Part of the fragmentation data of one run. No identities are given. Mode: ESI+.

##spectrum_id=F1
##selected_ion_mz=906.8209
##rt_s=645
# Ion m/z,Rel. Int.
226.9530,48
294.9401,30
362.9239,67
404.9138,17
430.9151,100
431.9137,19
498.9013,57
499.0359,19
499.9106,15
513.4001,20
566.9031,50
568.9099,15
634.8840,19
840.5721,14

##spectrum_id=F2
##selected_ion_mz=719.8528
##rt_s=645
# Ion m/z,Rel. Int.
136.1130,18
158.9661,24
226.9517,100
242.9322,24
310.9260,18
312.9607,26
336.9220,19
362.9361,20
378.9153,18
380.9508,19
446.9029,20
472.9021,22
566.8801,27
600.8317,19

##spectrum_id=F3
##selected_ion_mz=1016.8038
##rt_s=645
# Ion m/z,Rel. Int.
135.0054,26
174.9312,21
200.9561,26
226.9487,100
242.9229,31
362.9326,27
472.9007,34
498.9025,23
542.9253,20
572.8662,21
608.8704,56
676.8632,36
678.9066,26
812.8602,30

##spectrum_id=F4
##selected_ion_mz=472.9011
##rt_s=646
# Ion m/z,Rel. Int.
135.0016,100
151.9695,74
158.9669,74
197.9730,56
200.9506,57
226.9512,51
243.9388,61
255.0696,55
339.1202,60
370.3782,53
402.2792,45
428.2355,52
470.4054,77
471.3251,79

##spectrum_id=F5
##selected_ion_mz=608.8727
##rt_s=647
# Ion m/z,Rel. Int.
129.9855,9
135.0021,11
200.9530,100
226.9487,14
228.9608,9
234.1149,10
265.9637,14
266.9624,10
268.9659,10
316.2473,11
336.9284,11
398.8977,9
471.3385,12
492.3457,9

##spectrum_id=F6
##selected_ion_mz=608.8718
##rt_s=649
# Ion m/z,Rel. Int.
105.0732,22
135.0030,19
158.9663,19
200.9525,100
226.9539,43
270.9609,17
270.9832,32
276.9353,16
336.9267,37
385.8683,18
398.8651,18
404.9375,16
481.2097,17
606.0721,16

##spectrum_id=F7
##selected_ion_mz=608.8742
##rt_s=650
# Ion m/z,Rel. Int.
123.0408,12
135.0030,27
200.9529,100
226.9530,18
227.9512,11
250.1791,13
251.0991,12
268.9382,14
270.9733,16
336.9309,25
356.8832,12
402.2549,11
573.9095,11
606.4240,13

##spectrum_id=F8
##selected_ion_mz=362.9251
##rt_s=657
# Ion m/z,Rel. Int.
90.9741,34
107.0864,33
120.9922,35
158.9641,100
176.1391,26
226.9503,56
227.0617,53
230.0661,30
231.0647,35
232.0702,20
270.0770,23
295.1638,31
335.1886,20
361.2586,36

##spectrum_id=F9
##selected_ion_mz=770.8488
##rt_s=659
# Ion m/z,Rel. Int.
158.9632,24
179.0750,10
202.9946,10
226.9515,100
294.9387,32
296.9408,9
303.1840,10
362.9271,76
409.3233,9
430.9160,64
432.9225,10
446.9059,10
498.9017,12
555.5513,10

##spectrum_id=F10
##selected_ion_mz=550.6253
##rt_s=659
# Ion m/z,Rel. Int.
145.9628,14
150.1400,14
216.9240,20
221.1152,15
226.9434,16
280.9944,16
298.9297,22
307.1159,17
336.9371,21
372.1654,16
391.2828,15
416.2740,18
517.2723,16
550.6282,100

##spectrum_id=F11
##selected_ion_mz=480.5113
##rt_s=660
# Ion m/z,Rel. Int.
92.9820,7
105.0754,7
158.9643,5
202.0768,6
250.1856,5
256.2587,6
257.2610,6
257.2834,7
279.1989,6
283.2305,5
326.3459,6
338.3509,5
421.2422,5
480.5117,100

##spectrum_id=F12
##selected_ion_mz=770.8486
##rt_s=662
# Ion m/z,Rel. Int.
158.9628,12
181.0508,7
203.8201,5
226.9517,100
227.9585,10
294.9374,10
362.9291,61
364.9321,6
430.9129,35
431.9169,6
432.9342,7
438.8885,6
498.9036,6
692.8058,7

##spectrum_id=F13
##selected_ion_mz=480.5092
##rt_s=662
# Ion m/z,Rel. Int.
114.0901,6
158.9666,5
169.0481,6
226.2101,6
228.2366,10
239.1257,6
256.2601,12
279.1752,5
319.1518,6
345.2195,6
352.8377,6
435.2812,6
441.2891,5
480.5137,100

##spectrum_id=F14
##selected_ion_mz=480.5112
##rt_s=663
# Ion m/z,Rel. Int.
129.9887,4
158.9645,4
216.9238,4
221.8584,4
226.9535,4
228.2384,11
241.0502,5
256.2651,7
257.2577,5
284.3166,4
342.2202,4
343.1376,4
352.2512,4
480.5128,100

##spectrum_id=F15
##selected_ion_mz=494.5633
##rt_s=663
# Ion m/z,Rel. Int.
139.1224,13
158.9606,16
207.1009,14
226.9501,13
231.0492,12
242.2909,17
243.9386,14
254.8947,13
322.1671,17
357.1391,19
360.8495,13
381.0478,13
492.2878,12
494.5635,100

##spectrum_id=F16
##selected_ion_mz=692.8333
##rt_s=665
# Ion m/z,Rel. Int.
158.9627,18
200.9537,17
216.9261,25
226.9525,100
249.1854,16
270.9635,19
278.9959,19
336.9275,37
352.8972,29
356.4172,16
362.9267,17
420.9030,24
426.1537,15
558.8484,19

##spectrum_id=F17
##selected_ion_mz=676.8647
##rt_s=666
# Ion m/z,Rel. Int.
200.9524,100
226.9524,18
257.0082,15
267.0590,10
268.9406,11
270.9835,13
336.9277,26
362.9098,11
401.9507,10
402.3019,12
476.9052,12
514.8788,13
574.7620,10
675.3625,13

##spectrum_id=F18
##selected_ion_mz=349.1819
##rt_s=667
# Ion m/z,Rel. Int.
109.1015,12
111.0832,10
149.0784,9
184.0923,12
256.2659,13
267.0563,11
291.1389,13
302.2729,5
347.1676,9
349.1856,100

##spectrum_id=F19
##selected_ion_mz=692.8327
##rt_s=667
# Ion m/z,Rel. Int.
158.9663,39
200.9509,20
216.9253,30
218.9261,28
226.9497,100
227.9514,14
270.9778,24
295.9364,15
352.8893,30
357.0186,17
420.8693,14
430.9162,15
444.9427,14
485.9935,16

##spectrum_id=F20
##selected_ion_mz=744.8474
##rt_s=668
# Ion m/z,Rel. Int.
200.9524,43
226.9502,78
264.1726,16
265.9634,36
267.9577,18
268.9561,22
270.9780,24
285.0147,20
336.9279,100
365.1261,16
404.9201,57
472.9033,24
491.9251,18
514.8981,18

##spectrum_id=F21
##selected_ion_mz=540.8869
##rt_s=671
# Ion m/z,Rel. Int.
129.9955,20
135.0038,37
158.9609,28
200.9535,100
201.9523,21
226.9525,30
265.9631,29
266.9752,20
270.9806,37
336.9349,41
404.9163,25
430.9124,17
502.4981,34
503.5076,18

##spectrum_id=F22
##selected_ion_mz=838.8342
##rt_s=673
# Ion m/z,Rel. Int.
158.9663,10
211.0602,11
226.9501,69
227.9734,10
294.9420,21
362.9272,92
430.9117,100
431.9102,19
431.9249,18
498.9021,45
566.9001,15
587.8473,9
634.8784,10
702.8695,10

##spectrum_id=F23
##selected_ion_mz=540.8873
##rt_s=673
# Ion m/z,Rel. Int.
123.0429,17
130.9887,16
135.0036,16
197.9725,17
200.9513,100
226.9508,19
248.9400,17
268.9358,16
270.9860,15
279.1485,15
305.1754,16
328.8991,13
538.5770,17
539.2993,20

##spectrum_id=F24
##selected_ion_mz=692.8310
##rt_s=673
# Ion m/z,Rel. Int.
135.0005,35
158.9681,14
200.9545,19
216.9207,32
226.9493,100
284.9090,17
291.1691,15
336.9172,14
352.8962,25
353.9237,14
354.8879,21
404.9051,17
434.9115,16
468.4165,15

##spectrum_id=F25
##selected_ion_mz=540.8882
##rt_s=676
# Ion m/z,Rel. Int.
129.9863,21
135.0056,15
137.0972,17
137.1275,16
158.9640,41
200.9540,100
210.9106,15
226.9566,23
237.1027,14
288.9872,17
374.9197,17
394.1780,17
492.9690,16
530.4778,20

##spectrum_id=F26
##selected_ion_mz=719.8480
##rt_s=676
# Ion m/z,Rel. Int.
106.9505,15
135.0126,14
136.1133,16
158.9615,15
226.9526,100
243.9454,16
260.9068,15
326.9039,17
336.9334,15
379.9247,18
462.9425,17
478.7257,17
670.9094,18
717.5511,18

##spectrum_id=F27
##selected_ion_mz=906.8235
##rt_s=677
# Ion m/z,Rel. Int.
158.9672,11
226.9505,27
226.9954,9
362.9283,51
363.9239,10
378.9026,14
430.9137,100
462.8775,9
498.8998,35
566.8906,34
568.8815,9
615.5803,9
634.8568,11
702.8708,9

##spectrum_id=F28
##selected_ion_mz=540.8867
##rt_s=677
# Ion m/z,Rel. Int.
132.9865,18
135.0021,32
200.9534,100
201.2515,12
201.9556,14
226.9546,16
230.9313,12
267.0565,13
330.8662,12
411.1651,13
462.2911,13
503.5006,13
539.2912,13
539.3443,18

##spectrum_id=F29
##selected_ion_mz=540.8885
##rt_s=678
# Ion m/z,Rel. Int.
129.9859,52
135.0135,22
140.9617,16
197.9899,18
200.9528,100
226.9535,50
270.1125,15
270.9789,16
283.2806,15
310.1293,15
336.9172,27
366.8931,20
502.4730,15
537.6193,14

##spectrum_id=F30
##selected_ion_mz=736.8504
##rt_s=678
# Ion m/z,Rel. Int.
158.9632,32
200.9581,22
226.9500,100
285.1259,24
296.1796,20
362.9225,46
430.9113,60
447.8946,23
498.8935,24
549.3947,21
599.8611,20
634.8748,31
669.3419,20
669.8209,22

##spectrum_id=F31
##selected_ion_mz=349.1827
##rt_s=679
# Ion m/z,Rel. Int.
149.1198,12
213.0109,12
219.0482,17
303.1871,10
347.1602,12
347.2492,17
349.1832,100

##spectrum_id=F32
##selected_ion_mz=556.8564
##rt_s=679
# Ion m/z,Rel. Int.
158.9640,74
177.0485,17
177.0856,23
182.0861,22
208.9465,17
216.9197,37
226.9508,100
270.9767,19
287.0566,16
312.2990,17
434.8956,16
554.1911,16
554.3799,33
554.8754,17

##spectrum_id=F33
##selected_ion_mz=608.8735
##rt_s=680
# Ion m/z,Rel. Int.
135.0011,17
158.9596,16
200.9520,78
226.9495,26
265.9628,24
266.9649,18
270.9772,23
298.9163,28
328.8932,18
336.9265,100
338.9758,19
404.9183,54
472.9069,24
606.3924,18

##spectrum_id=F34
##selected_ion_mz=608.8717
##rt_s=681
# Ion m/z,Rel. Int.
200.9561,100
216.9277,16
217.9460,15
226.9526,19
265.9694,19
270.9810,27
336.9283,87
337.9460,17
338.9639,14
404.9163,19
430.9348,19
471.9321,14
472.9128,20
539.2333,14

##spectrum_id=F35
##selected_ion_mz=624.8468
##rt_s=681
# Ion m/z,Rel. Int.
200.9516,30
202.9612,18
216.9236,61
218.9264,28
226.9488,100
265.9661,29
329.0492,21
333.9590,20
350.9991,20
354.9023,23
364.9266,17
394.8866,21
422.8794,17
434.8911,19

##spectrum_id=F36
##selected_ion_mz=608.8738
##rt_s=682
# Ion m/z,Rel. Int.
96.9208,20
135.0011,19
188.1163,30
200.9549,57
226.9518,53
266.0042,20
336.9286,100
339.0108,20
362.9260,21
401.9406,23
404.9193,69
474.9225,22
606.5355,19
607.3679,33

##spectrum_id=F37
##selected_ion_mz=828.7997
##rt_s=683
# Ion m/z,Rel. Int.
216.9243,19
226.9486,100
352.9000,25
381.1924,21
385.1973,22
385.9710,24
418.9628,22
420.8822,36
422.8961,19
430.9163,44
445.3091,19
488.8710,32
556.8990,19
813.8948,21

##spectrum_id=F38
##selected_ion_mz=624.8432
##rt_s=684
# Ion m/z,Rel. Int.
158.9646,30
200.9506,40
201.9523,15
216.9247,45
217.9393,16
226.9532,100
242.9203,18
255.1236,16
276.9258,15
336.9373,18
353.1487,21
422.3009,15
503.8805,16
622.5327,16

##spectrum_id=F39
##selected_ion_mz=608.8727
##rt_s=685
# Ion m/z,Rel. Int.
132.9896,10
135.0044,18
158.9610,17
200.9530,100
206.0055,11
226.9547,26
249.1573,12
258.9012,10
279.1225,12
351.1767,10
401.9519,12
430.9124,15
582.8602,10
606.3275,14

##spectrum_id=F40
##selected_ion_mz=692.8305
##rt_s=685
# Ion m/z,Rel. Int.
158.9608,27
198.1130,16
200.9558,23
216.9293,20
226.9511,100
270.9836,18
336.9302,25
342.7323,18
354.8999,32
360.1052,15
395.1737,17
489.0125,16
514.8712,14
524.8585,16

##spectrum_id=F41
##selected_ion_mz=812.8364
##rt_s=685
# Ion m/z,Rel. Int.
118.0742,23
150.1295,76
197.9898,24
226.9548,100
308.9669,23
372.8488,22
401.9436,21
430.9169,48
514.8983,23
540.8890,25
542.9114,32
608.8097,21
608.8726,36
702.8642,27

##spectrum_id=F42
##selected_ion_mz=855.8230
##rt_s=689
# Ion m/z,Rel. Int.
150.1323,30
158.9648,30
226.9529,100
242.9269,18
294.9355,20
362.9272,24
378.9091,19
430.9087,17
446.8990,24
447.9005,30
505.9230,24
566.8888,29
666.8410,20
676.9520,17

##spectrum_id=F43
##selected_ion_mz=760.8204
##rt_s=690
# Ion m/z,Rel. Int.
158.9651,16
200.9567,14
226.9524,100
294.9378,22
352.9019,31
363.9222,16
404.9148,14
406.9469,14
420.8909,19
430.9006,15
430.9496,15
488.8793,18
715.6696,15
758.4245,20

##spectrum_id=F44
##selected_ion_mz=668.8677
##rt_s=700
# Ion m/z,Rel. Int.
158.9627,20
226.9507,100
294.9418,15
336.9358,17
362.9300,35
394.8772,16
430.9189,28
431.9253,18
448.9528,16
498.8967,40
634.8758,17
635.8702,17
640.8344,17
665.4171,16

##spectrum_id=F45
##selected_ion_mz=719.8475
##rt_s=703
# Ion m/z,Rel. Int.
158.9626,27
159.9724,22
226.9528,100
227.9534,16
243.9442,21
265.9636,24
330.1505,21
352.9038,18
362.9256,28
472.9131,27
477.0466,26
648.5668,16
716.9545,22
718.1593,16

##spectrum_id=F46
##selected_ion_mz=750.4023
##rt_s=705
# Ion m/z,Rel. Int.
81.0967,14
165.0901,14
226.9589,27
270.9758,21
309.1709,16
362.9213,15
409.0909,14
412.8551,14
569.7001,15
709.3837,100
710.3810,68
711.3873,35
712.3874,22
748.3920,16

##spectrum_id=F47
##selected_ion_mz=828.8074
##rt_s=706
# Ion m/z,Rel. Int.
158.9640,25
226.9530,100
227.9567,15
245.0318,20
309.1289,15
352.9006,15
354.8950,19
362.9286,40
404.9110,21
472.9109,16
493.1289,14
555.8859,13
650.8606,14
755.9789,14

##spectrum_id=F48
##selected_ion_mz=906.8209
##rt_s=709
# Ion m/z,Rel. Int.
158.9649,16
226.9509,100
294.9499,13
357.1839,15
362.9255,70
363.9319,13
378.2710,13
430.9143,89
431.9357,18
498.8997,75
499.8820,17
566.8911,43
635.8605,14
857.7256,13

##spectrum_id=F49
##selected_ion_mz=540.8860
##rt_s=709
# Ion m/z,Rel. Int.
96.8891,17
132.9849,18
134.9996,14
197.9799,15
200.9524,100
226.9482,19
232.9041,13
237.1020,15
265.9613,24
270.9757,21
401.1977,20
412.2227,14
537.3913,18
538.6299,16

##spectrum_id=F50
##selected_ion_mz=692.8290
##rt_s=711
# Ion m/z,Rel. Int.
158.9649,32
200.9508,42
216.9214,19
218.9266,31
226.9506,100
227.1694,21
243.9419,31
286.9099,26
294.9396,19
336.9290,26
356.9964,21
362.9217,22
540.8870,19
690.5722,19

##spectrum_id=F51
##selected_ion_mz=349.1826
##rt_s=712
# Ion m/z,Rel. Int.
150.1256,8
203.0885,9
261.1451,7
349.1856,100

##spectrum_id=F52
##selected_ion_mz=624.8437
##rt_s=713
# Ion m/z,Rel. Int.
129.9917,14
136.0113,15
158.9634,22
216.9226,33
218.9167,15
226.9513,100
270.9873,15
284.9066,18
285.0663,14
311.2984,16
353.9129,14
362.9215,19
621.9087,13
622.6037,15

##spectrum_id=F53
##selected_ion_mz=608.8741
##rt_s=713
# Ion m/z,Rel. Int.
200.9529,100
226.9520,33
228.9670,12
265.9568,32
266.9853,11
268.9498,11
284.2601,13
310.9295,14
336.9269,38
371.3636,11
379.0272,11
393.1907,10
447.9207,11
606.3871,14

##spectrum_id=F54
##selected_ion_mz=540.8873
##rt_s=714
# Ion m/z,Rel. Int.
129.9850,17
158.9625,10
197.9789,10
200.9526,100
226.9481,11
270.9739,21
271.0001,12
294.9484,10
329.2180,11
381.2855,10
496.3461,10
509.8177,13
537.5557,9
539.3151,11

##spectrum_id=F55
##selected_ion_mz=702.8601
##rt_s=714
# Ion m/z,Rel. Int.
158.9655,20
159.9728,4
214.9469,3
226.9523,100
228.9501,8
294.9389,20
295.9512,3
362.9259,28
363.9355,4
364.9291,3
417.1918,3
430.9128,15
431.9047,3
432.9182,6

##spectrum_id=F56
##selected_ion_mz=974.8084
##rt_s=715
# Ion m/z,Rel. Int.
175.9592,17
226.9515,98
294.9342,16
362.9265,70
430.9098,100
431.9191,19
498.8961,68
566.8895,66
634.8773,39
702.8621,34
770.3365,16
770.8558,17
825.9114,20
906.7918,16

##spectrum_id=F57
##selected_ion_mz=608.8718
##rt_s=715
# Ion m/z,Rel. Int.
90.9779,11
158.9657,11
200.9518,100
226.9505,17
227.9468,10
265.9485,10
268.9450,12
297.1429,11
336.9300,13
362.9204,11
404.9178,11
405.0660,12
418.8641,11
523.4551,10

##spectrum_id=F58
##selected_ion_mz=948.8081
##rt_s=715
# Ion m/z,Rel. Int.
135.0563,24
226.9526,100
362.9213,34
431.9209,17
472.8937,26
540.9022,17
605.8912,16
608.8813,21
608.9197,18
609.9001,20
678.8615,33
744.8577,32
814.9495,20
881.2642,17

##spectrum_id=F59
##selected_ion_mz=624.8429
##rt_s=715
# Ion m/z,Rel. Int.
141.9654,17
145.9699,15
148.9667,16
158.9618,38
193.0807,20
200.9540,38
214.9994,15
216.9287,29
226.9517,100
243.9355,17
294.9479,15
412.8536,17
550.3328,17
566.8658,15

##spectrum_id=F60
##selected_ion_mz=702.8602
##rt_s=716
# Ion m/z,Rel. Int.
135.0029,3
158.9642,10
159.9643,3
203.0423,3
203.8798,3
226.9518,100
289.1082,3
294.9359,8
362.9252,33
364.9284,3
430.9168,19
431.9156,3
490.1700,3
493.9312,3

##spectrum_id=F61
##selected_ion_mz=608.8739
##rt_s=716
# Ion m/z,Rel. Int.
129.9863,8
158.9666,21
200.9528,100
201.9435,8
226.9528,30
239.9636,9
265.9606,23
266.9781,11
268.9456,15
268.9686,8
270.9750,15
284.2626,12
336.9232,15
366.9118,9

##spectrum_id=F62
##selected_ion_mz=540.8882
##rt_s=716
# Ion m/z,Rel. Int.
129.9867,30
132.9872,15
135.0017,23
158.9677,42
174.9586,15
197.9727,13
200.9521,100
201.9578,14
203.1047,19
226.9456,23
336.9237,16
374.1791,13
502.5001,13
537.6050,13

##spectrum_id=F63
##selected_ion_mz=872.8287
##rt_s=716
# Ion m/z,Rel. Int.
129.9840,18
136.1105,20
158.9634,25
226.9530,100
242.9199,20
270.9993,30
362.9242,48
379.9117,18
431.9199,24
568.8760,17
737.8365,17
813.8354,17
830.2859,19
838.8237,24

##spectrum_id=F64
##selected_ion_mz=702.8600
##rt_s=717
# Ion m/z,Rel. Int.
133.0997,3
158.9641,15
226.9527,100
227.9624,9
294.9403,17
305.0714,3
362.9282,27
364.9361,3
365.1072,3
401.2176,5
403.2252,3
430.9120,8
498.8871,4
699.6169,4

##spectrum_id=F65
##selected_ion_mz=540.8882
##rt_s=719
# Ion m/z,Rel. Int.
129.9874,14
132.9895,16
135.0036,21
158.9665,12
200.9517,100
201.9521,14
224.8176,12
265.9721,15
270.9799,27
271.0356,13
283.2805,13
328.8888,17
537.6229,13
539.3116,13

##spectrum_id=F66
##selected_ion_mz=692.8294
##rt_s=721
# Ion m/z,Rel. Int.
132.9917,12
158.9625,34
216.9198,41
226.9518,100
270.9778,11
284.9025,17
294.9319,14
350.9486,12
354.9042,13
362.9253,12
397.2170,11
418.9286,11
472.9171,13
625.3948,12

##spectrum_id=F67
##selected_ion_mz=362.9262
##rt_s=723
# Ion m/z,Rel. Int.
90.9741,21
148.1105,14
158.9637,100
161.0176,20
161.1144,10
162.0504,9
178.9843,13
226.9508,38
230.0729,16
230.1033,16
240.0610,14
242.0516,13
281.0575,9
361.2820,20

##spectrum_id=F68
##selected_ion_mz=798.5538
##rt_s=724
# Ion m/z,Rel. Int.
136.1129,100
158.9638,19
226.9501,25
265.9485,14
275.1335,13
285.0755,14
294.9418,14
343.1007,13
362.9392,27
430.9007,21
525.1229,16
531.8666,13
540.8842,19
652.8602,13

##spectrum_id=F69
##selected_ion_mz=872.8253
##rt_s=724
# Ion m/z,Rel. Int.
158.9689,15
226.9556,100
294.9308,13
362.9274,22
430.9086,28
432.9430,14
437.9723,14
488.8627,16
598.8425,13
670.1866,13
672.1820,13
701.0817,15
702.8666,14
805.5343,14

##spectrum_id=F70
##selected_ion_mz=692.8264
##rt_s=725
# Ion m/z,Rel. Int.
158.9633,25
216.9248,27
226.9520,100
243.9412,16
265.9706,30
336.9301,24
352.8991,36
354.8967,14
361.2912,14
404.9169,23
412.8516,17
545.9842,15
690.5389,18
690.6343,23

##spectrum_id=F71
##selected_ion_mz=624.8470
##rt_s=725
# Ion m/z,Rel. Int.
129.9906,12
158.9642,52
200.9528,65
216.9196,25
218.9221,17
226.9526,100
243.9474,13
267.0916,13
270.9779,12
282.0788,14
310.9072,14
317.1990,15
342.8641,16
473.9112,14

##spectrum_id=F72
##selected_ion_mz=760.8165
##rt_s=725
# Ion m/z,Rel. Int.
158.9631,28
200.9462,23
226.9507,100
284.9170,17
336.9228,32
349.1871,15
354.8970,17
363.9554,16
401.9429,15
420.8871,20
421.8909,20
430.9013,22
430.9319,15
446.9423,16

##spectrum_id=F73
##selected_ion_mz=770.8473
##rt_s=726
# Ion m/z,Rel. Int.
158.9629,22
226.9510,100
227.9559,6
228.9583,4
294.9386,28
295.9466,8
362.9249,34
430.9141,29
431.9220,4
432.9089,9
498.9196,7
559.8828,5
566.8979,8
634.9916,5

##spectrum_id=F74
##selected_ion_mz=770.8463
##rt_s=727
# Ion m/z,Rel. Int.
108.0836,8
158.9654,12
211.1046,7
226.9527,100
227.9552,8
276.9397,8
294.9396,22
362.9283,73
363.9398,13
430.9139,31
498.9074,9
638.4501,8
682.8294,7
750.8655,8

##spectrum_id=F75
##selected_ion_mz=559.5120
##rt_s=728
# Ion m/z,Rel. Int.
135.0058,17
144.9287,14
158.9642,19
195.1053,14
200.9594,15
216.9278,22
218.9188,16
235.1305,15
289.1331,14
336.9111,13
381.2977,18
439.2449,14
557.4351,25
559.5137,100

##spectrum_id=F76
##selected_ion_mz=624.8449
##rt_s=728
# Ion m/z,Rel. Int.
135.0012,17
158.9647,29
200.9517,50
202.9950,16
216.9223,64
218.9235,16
226.9535,100
265.9591,25
268.0892,16
288.1627,16
309.1743,16
354.8946,16
362.9291,17
451.3058,16

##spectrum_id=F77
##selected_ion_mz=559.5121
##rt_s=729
# Ion m/z,Rel. Int.
119.0086,38
129.9915,39
158.9641,54
197.0758,36
200.9537,100
221.1217,45
226.9515,57
250.0669,44
277.1751,34
301.1472,39
302.2292,38
357.1443,38
516.5182,35
557.5218,35

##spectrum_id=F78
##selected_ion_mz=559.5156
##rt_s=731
# Ion m/z,Rel. Int.
200.9539,14
216.9253,25
218.9280,15
226.9520,53
330.8590,20
337.2060,14
362.9205,21
389.1792,14
401.3257,18
419.1861,13
423.8809,14
556.3627,17
557.4448,15
559.5178,100

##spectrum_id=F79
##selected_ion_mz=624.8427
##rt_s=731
# Ion m/z,Rel. Int.
158.9613,64
200.9493,25
215.0374,24
216.9232,70
226.9525,100
270.9849,21
294.9343,20
298.9089,21
336.9269,20
352.9019,25
363.0077,21
413.2784,19
421.1850,22
622.4034,19

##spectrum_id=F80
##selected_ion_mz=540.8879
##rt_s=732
# Ion m/z,Rel. Int.
135.0041,25
158.9666,34
197.9843,16
200.9534,100
226.9563,39
261.1253,14
268.9460,18
270.9753,44
336.9275,67
384.8454,15
404.9154,14
430.9085,13
470.2718,17
538.3295,17

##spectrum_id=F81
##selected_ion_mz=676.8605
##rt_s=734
# Ion m/z,Rel. Int.
200.9499,13
226.9509,25
270.9782,38
294.9433,18
336.9289,36
336.9839,13
362.9324,15
363.9267,15
404.9142,100
406.9196,12
406.9677,13
472.9013,45
498.9093,12
566.9097,13

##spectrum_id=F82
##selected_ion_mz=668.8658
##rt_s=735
# Ion m/z,Rel. Int.
158.9640,25
200.9471,11
204.1335,17
215.0320,17
226.9523,100
249.1766,13
362.9272,36
405.9205,13
409.1386,13
430.9144,32
437.1948,12
460.9879,11
513.9515,12
527.8594,14

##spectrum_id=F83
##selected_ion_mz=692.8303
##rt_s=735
# Ion m/z,Rel. Int.
132.9876,23
136.0715,14
140.0845,15
158.9686,15
200.9496,40
226.9518,100
294.9362,21
309.2825,14
311.2877,15
352.8978,30
362.9273,45
404.9107,24
430.9163,24
689.6271,18

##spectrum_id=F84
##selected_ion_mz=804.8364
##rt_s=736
# Ion m/z,Rel. Int.
158.9653,23
198.9628,13
226.9527,100
242.9359,16
362.9292,26
430.9109,23
445.3800,14
469.2711,13
498.8976,15
566.8914,20
599.0043,15
610.9530,13
634.8835,20
802.5499,12

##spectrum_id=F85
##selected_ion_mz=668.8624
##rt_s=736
# Ion m/z,Rel. Int.
226.9539,100
237.2435,12
259.9239,13
264.9242,11
294.9386,21
362.9231,17
394.8785,14
396.8929,13
398.8380,16
430.9116,64
448.8939,13
462.8556,12
498.9042,19
634.9085,13

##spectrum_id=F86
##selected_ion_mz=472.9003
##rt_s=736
# Ion m/z,Rel. Int.
129.9853,14
133.9900,13
135.0032,13
158.9644,15
172.9496,14
200.9539,100
202.9917,13
209.0762,12
226.9527,22
266.9786,13
267.0307,14
270.9881,15
294.9379,13
471.2552,13

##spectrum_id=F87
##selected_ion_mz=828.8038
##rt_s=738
# Ion m/z,Rel. Int.
129.9886,16
158.9614,35
200.9615,21
226.9515,100
243.9510,20
349.2101,17
352.8966,30
354.8955,29
362.9245,26
420.8867,26
422.8896,25
430.9106,29
479.1297,16
638.8754,18

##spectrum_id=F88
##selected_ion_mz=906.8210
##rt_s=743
# Ion m/z,Rel. Int.
226.9518,68
227.9549,12
294.9358,28
362.9272,60
363.1746,12
430.9112,100
439.1519,13
498.8985,59
566.8945,35
567.8947,14
634.8864,16
636.8804,13
702.8625,20
770.8395,13

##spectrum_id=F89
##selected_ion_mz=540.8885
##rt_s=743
# Ion m/z,Rel. Int.
129.9926,19
135.0022,12
158.9647,46
175.9513,10
200.9520,100
226.9573,13
229.0269,12
273.1861,13
311.9300,10
335.9975,10
378.9027,11
420.8543,13
427.3010,10
451.8543,10

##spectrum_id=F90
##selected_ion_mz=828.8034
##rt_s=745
# Ion m/z,Rel. Int.
158.9650,38
218.9096,20
226.9516,100
336.9179,28
362.9261,31
404.9138,20
420.8852,50
430.9129,22
472.8941,27
511.8583,20
540.8907,21
558.8693,21
676.8646,26
677.8794,20

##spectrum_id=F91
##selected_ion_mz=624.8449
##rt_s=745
# Ion m/z,Rel. Int.
102.9178,16
135.0029,19
158.9627,34
196.1065,24
200.9536,35
207.1006,19
216.9277,29
226.9507,100
298.9153,18
353.1332,18
404.9282,26
451.1981,19
594.3701,20
623.0531,26

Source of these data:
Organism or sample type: Acropora yongei
Acquired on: maXis
Preparation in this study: Coral tissue extracted in 70% methanol, amitriptyline standard added, methanol blanks on 96-well plates; UPLC C18 with maXis Q-TOF, positive ESI, data-dependent MS/MS.
Method: C18 UPLC, positive ESI, maXis Q-TOF
Extract: 70% methanol
Material: coral tissue extract
Data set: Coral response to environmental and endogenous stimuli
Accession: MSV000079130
